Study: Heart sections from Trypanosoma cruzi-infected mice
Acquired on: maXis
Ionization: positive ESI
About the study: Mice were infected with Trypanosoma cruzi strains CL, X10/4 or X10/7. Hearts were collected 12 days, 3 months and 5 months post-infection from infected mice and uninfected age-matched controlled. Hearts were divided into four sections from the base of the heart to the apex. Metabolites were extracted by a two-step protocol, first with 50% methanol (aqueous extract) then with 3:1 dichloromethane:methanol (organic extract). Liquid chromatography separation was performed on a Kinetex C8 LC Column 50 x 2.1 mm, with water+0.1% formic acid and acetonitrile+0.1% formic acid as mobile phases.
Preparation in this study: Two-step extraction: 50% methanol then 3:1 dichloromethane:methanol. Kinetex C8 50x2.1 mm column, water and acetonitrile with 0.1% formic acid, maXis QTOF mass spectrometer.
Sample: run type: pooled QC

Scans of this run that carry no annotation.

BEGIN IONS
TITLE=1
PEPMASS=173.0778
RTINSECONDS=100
74.9278 11
82.9477 9
84.9592 100
86.9896 13
89.9321 15
90.9031 10
92.9865 12
106.9421 13
108.9148 11
109.0678 9
109.1010 16
114.1024 9
120.9825 15
137.0130 12
149.9391 29
173.0797 40
END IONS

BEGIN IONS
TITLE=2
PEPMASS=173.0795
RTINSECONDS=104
83.9310 13
84.9603 100
90.9032 24
104.9771 6
120.9761 21
129.0219 15
130.0706 15
130.9281 21
137.0957 5
149.9660 9
155.9728 10
167.9482 9
END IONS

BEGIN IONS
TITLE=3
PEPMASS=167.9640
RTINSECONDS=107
80.9308 7
84.9589 100
85.9626 14
105.9634 7
108.9621 11
120.9869 14
121.9627 10
125.9876 8
133.0149 12
134.0613 7
138.9890 13
139.9833 6
157.0002 9
END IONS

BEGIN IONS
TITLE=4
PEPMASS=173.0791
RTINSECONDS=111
84.9596 100
85.9434 12
90.9036 6
91.9572 7
99.0031 6
102.9447 6
102.9713 26
110.9766 11
120.9830 18
123.0145 6
130.1023 7
137.9623 7
140.0226 9
150.9828 10
154.9657 7
173.0821 5
END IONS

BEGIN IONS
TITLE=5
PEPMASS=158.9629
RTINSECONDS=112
78.9969 8
87.9478 7
88.9510 4
90.9477 100
91.9579 9
96.9799 10
97.9706 6
98.8947 6
100.9447 19
106.9435 7
106.9631 8
108.9610 8
111.9673 7
113.9689 7
115.9839 9
118.9453 10
126.9679 7
129.9815 7
130.0616 7
131.9687 10
132.0810 10
135.9570 10
136.9449 9
139.9212 7
153.9583 8
END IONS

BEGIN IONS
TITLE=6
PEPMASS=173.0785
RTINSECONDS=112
82.9274 4
84.9597 100
85.9442 14
86.9579 9
91.9074 7
97.0083 4
101.0582 2
115.9785 8
118.9411 7
119.0139 3
120.9820 23
126.9246 4
130.9394 6
132.9652 15
138.9947 6
144.9461 6
154.9396 8
162.9620 8
173.0756 7
END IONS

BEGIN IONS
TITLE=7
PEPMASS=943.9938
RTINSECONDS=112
138.0632 18
265.7886 7
341.8629 23
359.2432 8
408.3791 11
421.2931 15
443.1519 12
487.4502 15
490.2474 12
520.7395 16
526.0667 8
528.7394 15
528.8702 8
532.2706 21
534.9666 7
548.7323 13
603.6484 7
614.7076 16
618.3051 19
644.0245 7
651.5900 15
667.6461 7
683.8724 10
791.8325 7
833.3097 14
839.9299 11
923.0303 8
943.9928 100
END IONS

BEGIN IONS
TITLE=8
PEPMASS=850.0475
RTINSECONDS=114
92.0299 11
148.9634 8
172.0028 23
175.9832 10
185.9494 13
187.0379 8
212.9137 8
230.9284 17
243.9457 10
245.9352 32
246.9200 8
247.9297 9
249.8973 12
266.9263 10
319.9331 12
326.8879 9
359.9528 7
411.9433 7
451.9504 8
523.0012 8
543.9551 19
545.0082 7
675.9802 53
693.9933 9
808.0012 100
809.0092 21
845.9531 7
850.0477 9
END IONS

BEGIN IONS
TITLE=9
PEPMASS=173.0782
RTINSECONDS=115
80.9295 10
84.9599 100
100.0240 7
102.9693 12
105.0021 7
114.0901 12
121.9702 11
122.0169 6
123.0112 15
126.9764 10
138.9877 13
144.9319 5
153.0063 9
153.9530 13
154.9663 8
157.0048 6
END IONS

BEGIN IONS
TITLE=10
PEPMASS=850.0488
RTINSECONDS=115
102.9730 6
175.9882 11
182.9649 4
207.9580 4
232.9203 4
243.9420 6
244.9203 4
245.9365 21
246.9193 4
247.9273 5
249.0025 4
266.9236 5
289.9488 5
342.8902 4
358.9269 5
359.9505 7
434.3068 5
446.7873 5
462.0061 7
523.9559 5
524.3764 6
543.9613 7
563.9743 10
595.1915 5
655.9747 5
675.9956 15
807.9980 100
809.0133 15
END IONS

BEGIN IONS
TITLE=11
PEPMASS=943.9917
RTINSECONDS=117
135.0050 11
205.0683 8
238.0383 8
341.0338 13
346.8132 11
349.8475 9
381.3681 13
415.1994 9
491.3876 12
521.9572 11
528.3502 10
563.9333 13
574.7233 9
665.6600 8
700.7506 12
720.6551 15
759.7358 4
772.8439 8
807.9932 9
809.7255 11
810.7012 11
834.6136 11
839.4800 18
921.1375 14
922.0302 5
925.4144 10
929.3323 6
943.9984 100
END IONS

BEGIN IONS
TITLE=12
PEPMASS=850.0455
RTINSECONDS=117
175.9868 7
177.9833 5
232.9101 5
245.9353 5
247.9353 5
256.9694 5
263.9532 5
270.8402 5
272.9220 8
299.9169 6
300.9283 6
319.9321 11
328.9669 5
359.9483 13
411.9365 9
412.9442 5
451.9574 6
563.1357 5
564.9589 8
650.6985 6
675.9824 15
677.9698 5
708.5609 5
807.9997 100
808.1888 6
808.8692 5
808.9907 15
850.0546 10
END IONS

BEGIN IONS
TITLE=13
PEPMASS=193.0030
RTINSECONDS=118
74.9758 11
82.9385 15
84.9592 66
86.9557 9
87.0502 15
90.9471 10
106.9471 15
107.0053 4
108.9500 5
123.9647 100
125.9642 11
128.9274 9
134.9992 4
136.9532 9
146.9576 13
146.9975 12
148.9109 8
150.9737 8
154.9432 9
154.9906 10
168.9259 10
170.9154 7
172.0255 12
173.9543 8
186.9350 11
193.0039 9
END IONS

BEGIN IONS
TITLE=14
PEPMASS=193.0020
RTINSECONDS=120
84.9596 82
90.9498 9
100.9882 12
106.9808 12
107.0474 35
107.9044 12
107.9593 18
108.9610 25
115.9763 12
116.9660 11
120.9799 10
123.9646 100
128.9463 12
133.9581 23
134.0095 11
135.0430 16
136.0462 10
136.9896 12
137.0153 12
138.9841 10
146.9970 12
152.9717 9
153.9554 11
153.9884 7
164.9756 9
170.9557 11
174.9822 10
183.0125 12
END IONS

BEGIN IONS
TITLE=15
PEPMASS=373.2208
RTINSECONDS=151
79.0547 14
81.0684 17
83.0457 21
85.0281 29
91.0556 37
93.0715 19
95.0858 33
97.0664 26
101.0585 19
105.0426 20
109.0668 27
110.0347 20
111.0447 17
121.1038 27
123.0816 30
123.1204 15
125.0040 20
129.0713 25
131.0466 19
133.1001 15
137.0457 25
147.1174 17
159.1174 14
161.0957 14
191.1076 18
202.9691 30
371.1828 15
373.2225 100
END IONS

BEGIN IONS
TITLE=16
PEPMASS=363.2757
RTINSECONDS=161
75.0241 6
79.0210 7
91.0534 7
95.0485 7
105.0429 10
121.0146 18
121.0701 9
123.0510 7
125.0005 7
131.0902 6
135.0882 5
137.0086 28
139.0011 5
139.0228 17
140.0249 5
143.0902 6
153.0045 26
155.0179 40
156.9996 17
171.0149 100
172.0138 31
173.0097 10
184.9304 6
184.9548 6
190.1316 5
228.1609 5
345.1200 7
363.2718 6
END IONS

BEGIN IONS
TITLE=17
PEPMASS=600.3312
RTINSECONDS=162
81.0685 4
84.0820 5
86.0964 30
93.0701 2
104.1052 8
120.0845 5
123.0822 4
124.9992 29
140.9984 2
166.0617 3
184.0737 100
185.0746 4
195.1003 3
582.3105 2
597.3539 2
600.3359 4
END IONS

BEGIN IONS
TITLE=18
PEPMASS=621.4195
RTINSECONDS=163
81.0712 12
85.0274 9
86.0954 16
91.0531 5
95.0495 5
98.9844 4
101.0625 5
104.1055 5
105.0432 5
115.0766 5
116.9719 6
118.9971 5
123.0800 5
124.9994 37
131.0915 5
137.0899 6
147.0182 6
170.9711 5
184.0733 80
185.0735 6
187.0597 9
195.0724 5
197.1143 7
279.1510 5
345.1215 6
505.3318 7
619.4000 24
621.4147 100
END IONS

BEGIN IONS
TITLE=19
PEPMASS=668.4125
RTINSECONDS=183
86.0964 26
87.1003 2
104.1064 2
124.9997 22
184.0736 100
185.0761 4
341.3081 2
668.4194 3
END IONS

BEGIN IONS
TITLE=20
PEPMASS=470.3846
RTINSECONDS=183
81.0689 7
83.0860 2
84.0823 5
85.0282 100
86.0315 6
86.0956 2
95.0819 3
96.0892 2
97.0990 2
123.0779 4
144.0997 4
184.0709 4
267.2677 2
470.3835 24
END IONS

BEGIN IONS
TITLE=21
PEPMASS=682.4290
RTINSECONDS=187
86.0966 31
104.1072 3
124.9998 25
184.0736 100
185.0773 8
646.4051 2
682.4273 2
END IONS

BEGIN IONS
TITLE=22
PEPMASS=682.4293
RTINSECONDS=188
86.0964 32
87.0990 2
104.1066 3
125.0001 24
184.0735 100
185.0773 8
646.4069 3
682.4281 2
END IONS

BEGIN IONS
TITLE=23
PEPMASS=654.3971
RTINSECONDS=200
81.0339 28
81.0706 2
86.0964 33
95.0868 2
98.9834 2
104.1070 2
124.9998 29
143.0108 2
184.0739 100
185.0771 8
310.3120 3
463.3442 19
464.3454 9
604.3574 3
652.4148 3
END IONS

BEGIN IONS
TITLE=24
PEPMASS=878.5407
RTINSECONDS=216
86.0963 17
124.9999 13
184.0737 100
185.0772 7
END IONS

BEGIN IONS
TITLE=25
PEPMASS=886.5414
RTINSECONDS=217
81.0693 2
86.0966 17
124.9995 12
184.0737 100
185.0771 6
END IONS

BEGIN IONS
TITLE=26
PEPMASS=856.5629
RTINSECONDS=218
86.0965 18
104.1075 3
124.9999 16
184.0735 100
185.0770 6
END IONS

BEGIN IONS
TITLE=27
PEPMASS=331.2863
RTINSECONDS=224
81.0682 12
91.0350 13
91.0532 100
92.0592 11
95.0874 10
121.9644 11
138.9933 14
146.9959 8
172.9155 21
184.0709 13
188.9283 11
192.9168 11
227.2037 9
240.2727 38
256.0342 12
END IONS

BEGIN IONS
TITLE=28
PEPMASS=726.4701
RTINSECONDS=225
86.0963 30
104.1071 4
125.0005 23
184.0733 100
185.0764 5
726.4691 6
END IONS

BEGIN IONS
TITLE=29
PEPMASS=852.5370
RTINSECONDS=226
86.0965 19
104.1068 3
124.9999 14
184.0734 100
185.0765 6
852.5400 4
END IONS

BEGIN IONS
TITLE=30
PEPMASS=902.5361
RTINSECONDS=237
86.0964 17
124.9997 12
184.0736 100
185.0771 7
END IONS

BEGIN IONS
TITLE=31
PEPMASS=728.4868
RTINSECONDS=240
81.0706 3
86.0959 21
95.0843 2
124.9995 20
184.0736 100
185.0775 6
728.4839 3
END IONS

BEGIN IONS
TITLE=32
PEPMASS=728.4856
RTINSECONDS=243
86.0964 23
98.9842 2
104.1073 3
125.0006 22
184.0736 100
185.0750 7
728.4866 5
END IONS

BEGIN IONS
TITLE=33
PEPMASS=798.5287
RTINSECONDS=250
79.0545 2
86.0963 21
91.0541 2
104.1077 2
105.0696 3
124.9994 15
184.0735 100
185.0770 4
END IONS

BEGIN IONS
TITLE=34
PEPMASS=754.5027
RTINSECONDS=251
86.0968 27
104.1081 2
125.0000 19
184.0732 100
185.0775 5
754.5029 3
END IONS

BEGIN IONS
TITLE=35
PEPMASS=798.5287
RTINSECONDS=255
86.0965 20
124.9997 15
184.0737 100
185.0766 6
END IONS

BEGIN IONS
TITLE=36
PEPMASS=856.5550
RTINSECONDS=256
86.0964 19
124.9998 13
184.0738 100
185.0765 6
END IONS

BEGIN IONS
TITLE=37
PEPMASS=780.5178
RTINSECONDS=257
79.0539 3
81.0703 2
86.0965 23
91.0548 3
95.0855 2
124.9999 18
184.0740 100
185.0769 6
780.5146 3
END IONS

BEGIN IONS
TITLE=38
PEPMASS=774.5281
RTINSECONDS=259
81.0704 3
86.0963 19
87.1005 2
124.9995 16
184.0737 100
185.0760 7
597.4916 2
END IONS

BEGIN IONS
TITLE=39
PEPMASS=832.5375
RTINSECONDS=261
79.0541 4
81.0703 3
86.0964 20
91.0533 3
93.0700 2
95.0857 2
98.9841 3
105.0695 2
125.0000 13
184.0734 100
185.0775 6
341.3019 2
END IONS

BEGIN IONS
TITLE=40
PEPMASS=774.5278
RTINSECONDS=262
79.0543 2
81.0708 3
86.0961 22
87.1004 2
93.0689 2
95.0842 2
124.9998 25
184.0740 100
185.0762 6
END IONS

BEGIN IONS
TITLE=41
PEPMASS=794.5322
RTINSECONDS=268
86.0964 23
104.1066 2
124.9997 18
184.0735 100
185.0765 8
END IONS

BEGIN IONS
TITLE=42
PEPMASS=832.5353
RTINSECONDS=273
86.0964 22
104.1078 2
124.9997 16
184.0734 100
185.0769 3
END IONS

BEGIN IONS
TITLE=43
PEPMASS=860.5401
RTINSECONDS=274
79.0546 2
81.0696 2
86.0964 23
91.0554 2
104.1071 3
125.0001 14
146.9815 5
184.0736 100
185.0775 6
631.4318 3
END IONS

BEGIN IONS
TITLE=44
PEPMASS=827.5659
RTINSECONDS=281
86.0964 20
104.1070 2
124.9996 16
184.0735 100
185.0764 9
END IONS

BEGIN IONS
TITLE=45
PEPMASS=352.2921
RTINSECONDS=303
79.0559 11
80.0504 3
81.0585 9
82.0642 32
85.1065 4
86.0965 97
93.0690 5
95.0738 6
98.9843 56
104.1047 9
105.0436 11
106.0742 3
107.0857 3
109.1033 3
116.9914 3
121.1027 3
123.1162 3
125.0001 83
126.0030 10
143.0093 6
145.9713 3
152.1496 3
166.0598 3
184.0739 100
235.1146 3
264.2706 84
265.2745 26
266.2809 3
END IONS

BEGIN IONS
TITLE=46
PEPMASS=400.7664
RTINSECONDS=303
83.0833 4
86.0966 44
98.9843 5
104.1052 6
125.0004 48
140.9844 5
149.0085 5
151.0072 6
154.9980 8
157.0173 8
158.0122 4
170.0157 5
170.9951 4
174.0052 6
184.0743 100
187.9268 5
199.9404 8
208.9370 5
211.0361 7
213.9474 6
234.9509 7
258.0013 9
259.9983 6
264.0883 5
270.0179 5
272.9996 4
293.1507 5
300.1587 5
END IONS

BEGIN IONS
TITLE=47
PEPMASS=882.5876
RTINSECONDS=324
86.0963 15
125.0003 12
184.0736 100
185.0764 6
END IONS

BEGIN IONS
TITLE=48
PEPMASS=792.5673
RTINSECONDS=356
79.0541 4
81.0706 4
86.0968 19
91.0549 2
95.0856 2
125.0001 15
184.0739 100
185.0772 5
649.5228 3
651.5398 7
652.5386 2
END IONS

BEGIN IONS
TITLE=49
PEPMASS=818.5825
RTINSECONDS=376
86.0963 20
87.0985 2
91.0547 2
95.0850 2
104.1070 3
124.9992 13
184.0737 100
185.0744 6
677.5499 5
END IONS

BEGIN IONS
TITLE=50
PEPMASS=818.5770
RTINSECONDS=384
79.0539 3
86.0970 21
87.1000 4
91.0534 2
125.0000 14
184.0736 100
185.0763 7
186.0788 3
677.5537 2
END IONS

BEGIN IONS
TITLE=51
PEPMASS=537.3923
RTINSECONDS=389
195.1290 4
282.2864 22
532.1664 3
537.3934 100
END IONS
